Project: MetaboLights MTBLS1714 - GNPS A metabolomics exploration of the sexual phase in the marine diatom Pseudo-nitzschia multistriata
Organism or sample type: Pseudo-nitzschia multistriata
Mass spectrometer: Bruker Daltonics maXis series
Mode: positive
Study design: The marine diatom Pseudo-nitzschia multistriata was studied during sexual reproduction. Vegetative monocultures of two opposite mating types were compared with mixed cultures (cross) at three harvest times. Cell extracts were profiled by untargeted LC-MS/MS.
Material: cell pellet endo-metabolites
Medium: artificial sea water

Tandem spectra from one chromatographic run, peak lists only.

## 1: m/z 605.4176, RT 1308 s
605.418:100 603.496:5 357.241:3 327.192:4 305.212:4 124.087:4

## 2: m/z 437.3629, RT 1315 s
437.361:100 181.120:11

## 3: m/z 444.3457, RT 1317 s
444.345:100 168.139:2 138.092:9 110.097:3

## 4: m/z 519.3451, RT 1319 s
519.344:12 517.458:73 517.371:20 464.286:33 463.282:100 459.417:12 259.131:6

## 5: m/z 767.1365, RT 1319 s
767.135:100 631.430:2 395.341:2 394.338:9 393.334:9

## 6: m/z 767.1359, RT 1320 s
767.136:100 632.437:2 631.434:3 395.339:2 394.338:9 393.335:7

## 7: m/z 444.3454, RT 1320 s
444.345:100 168.139:8 138.091:10 112.076:2 110.096:4

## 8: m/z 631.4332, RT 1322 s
631.432:100 226.951:5

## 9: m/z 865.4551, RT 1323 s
865.454:100 850.425:1 849.422:1 809.393:2 798.521:2 797.518:4 181.027:6 83.049:2

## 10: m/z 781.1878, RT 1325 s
781.187:100 226.953:2

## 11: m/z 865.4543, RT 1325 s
865.455:100 798.521:3 797.517:6 313.163:3 181.027:7

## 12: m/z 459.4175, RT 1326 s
459.417:100 457.402:14 457.350:7

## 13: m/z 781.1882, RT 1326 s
781.187:100

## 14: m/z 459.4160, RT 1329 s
459.417:100 457.402:10 457.350:8 160.049:9

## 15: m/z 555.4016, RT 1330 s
555.401:100 553.478:4 327.194:4 285.242:3 271.168:4

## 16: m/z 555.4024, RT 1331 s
555.402:100 327.194:4 285.244:3 271.167:3

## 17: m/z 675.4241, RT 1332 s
675.422:100 673.528:5 607.433:10

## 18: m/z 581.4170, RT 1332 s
581.417:100 333.240:3 327.193:2 311.257:3 271.167:3 193.119:2

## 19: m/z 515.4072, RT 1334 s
515.407:3 238.113:4 237.110:32 194.124:10 193.120:100

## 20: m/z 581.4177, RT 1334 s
581.418:100 507.426:2 327.193:3 311.259:2 305.212:2 283.176:2 271.168:3 133.087:2 89.059:3

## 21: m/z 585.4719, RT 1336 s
585.471:100 583.471:4

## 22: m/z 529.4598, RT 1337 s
529.459:100 527.443:24 311.138:3 293.127:16

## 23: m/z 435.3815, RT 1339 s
435.381:100 433.365:4 340.323:4 283.263:4

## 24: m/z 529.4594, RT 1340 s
529.459:100 527.441:7 311.137:3 294.129:2 293.126:14 275.115:2

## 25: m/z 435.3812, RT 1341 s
435.381:100 433.365:3 341.325:4 340.322:11 283.263:9

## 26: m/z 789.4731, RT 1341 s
787.602:6 723.493:16 722.489:44 721.485:100

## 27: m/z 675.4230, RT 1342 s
675.422:100

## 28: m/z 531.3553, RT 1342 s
531.356:46 529.459:100 529.420:5 463.366:3 311.137:12 294.130:13 293.126:85 275.115:10 191.105:4

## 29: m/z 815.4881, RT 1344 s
769.484:3 750.513:2 749.509:12 748.504:43 747.501:100

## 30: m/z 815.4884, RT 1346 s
750.513:3 749.508:14 748.504:44 747.500:100

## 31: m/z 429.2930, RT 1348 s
429.293:26 394.320:27 393.316:100 325.251:10 324.246:34 226.951:19 205.121:5 177.090:6 166.095:5 165.091:35 163.112:5 158.964:5 90.977:9

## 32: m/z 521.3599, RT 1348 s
519.471:5 519.438:5 433.303:32 432.300:100 417.276:6 393.235:4 392.228:25 391.224:61 335.162:5

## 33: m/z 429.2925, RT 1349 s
429.292:3 395.318:4 394.319:21 393.316:100 325.251:12 324.246:47 226.951:11 165.091:10 158.963:9 90.976:8

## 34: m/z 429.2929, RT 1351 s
429.293:2 395.321:4 394.320:22 393.316:100 325.251:12 324.246:46 323.238:3 226.952:6 158.964:6 90.977:3

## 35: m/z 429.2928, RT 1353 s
395.317:4 394.320:22 393.316:100 326.241:2 325.251:14 324.246:53 323.237:3 226.951:4 158.964:4 90.976:3

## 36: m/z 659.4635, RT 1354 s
659.464:100 657.542:8 357.239:4 335.258:6 325.213:6

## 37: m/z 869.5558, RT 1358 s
869.556:100 593.273:22 592.261:11 591.258:16 532.241:9 531.238:15 489.228:8 488.252:20 487.248:52 474.239:15 473.232:21 472.224:8 461.231:10 460.224:17 459.254:11 459.217:20 445.236:14 444.230:12

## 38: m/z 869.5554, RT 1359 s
869.556:100 593.274:20 592.265:8 591.260:17 532.244:10 531.240:13 488.253:17 487.249:59 474.238:12 473.234:19 472.225:8 461.231:8 460.225:14 459.255:14 459.218:16 445.237:13 444.232:11 430.214:7

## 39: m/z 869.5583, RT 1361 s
869.557:100 594.279:7 593.274:13 592.264:7 591.259:19 533.252:6 532.243:7 531.237:9 488.253:18 487.249:45 474.239:11 473.233:12 461.230:6 460.223:8 459.254:13 459.218:13 445.237:10 444.229:10

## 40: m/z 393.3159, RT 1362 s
393.316:70 326.256:4 325.250:27 324.246:100

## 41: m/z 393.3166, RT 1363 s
393.317:75 326.253:5 325.252:32 324.246:100 323.239:6

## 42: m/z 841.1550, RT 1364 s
841.154:100 226.951:4

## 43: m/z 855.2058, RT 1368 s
855.206:100 226.951:4

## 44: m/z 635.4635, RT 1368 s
635.464:100 633.453:5 226.952:14

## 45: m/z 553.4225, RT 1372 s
553.422:100 551.354:4 123.116:5

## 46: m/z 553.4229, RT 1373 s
553.422:100 551.354:3 138.129:4 123.117:10 81.069:5

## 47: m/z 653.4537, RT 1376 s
653.453:44 598.391:8 597.386:44 596.382:100 585.442:4 584.435:19 583.432:29 542.334:3 541.328:9 90.977:4

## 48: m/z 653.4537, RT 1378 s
653.454:36 598.390:8 597.387:40 596.383:100 586.451:5 585.448:13 584.435:3 583.433:8 541.329:6 203.069:4

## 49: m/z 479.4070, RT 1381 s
479.407:57 196.139:10 195.136:100

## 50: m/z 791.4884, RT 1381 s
745.483:2 725.507:11 724.504:41 723.501:100 495.294:2

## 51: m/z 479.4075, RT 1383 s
479.407:50 196.139:11 195.136:100

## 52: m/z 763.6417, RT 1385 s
395.318:5 394.319:24 393.316:100 325.250:5 324.245:18

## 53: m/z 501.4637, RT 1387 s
501.464:100 499.448:18 130.160:3

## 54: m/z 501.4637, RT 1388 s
501.464:100 499.448:16 130.159:2

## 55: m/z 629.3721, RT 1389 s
629.372:100 627.604:3 627.532:4 560.435:8 559.433:17 90.977:2

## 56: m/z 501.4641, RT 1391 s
501.465:100 499.448:13

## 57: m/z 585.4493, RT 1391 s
585.521:6 585.483:10 585.448:100

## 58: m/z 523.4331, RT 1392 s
523.433:38 521.453:3 268.197:19 267.193:100

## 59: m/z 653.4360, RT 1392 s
651.438:5 595.370:8 594.365:16 587.455:8 586.452:39 585.448:100 511.379:6 90.977:8

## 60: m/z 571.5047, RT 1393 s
571.505:100 569.491:14 489.370:4 389.208:4 119.086:5
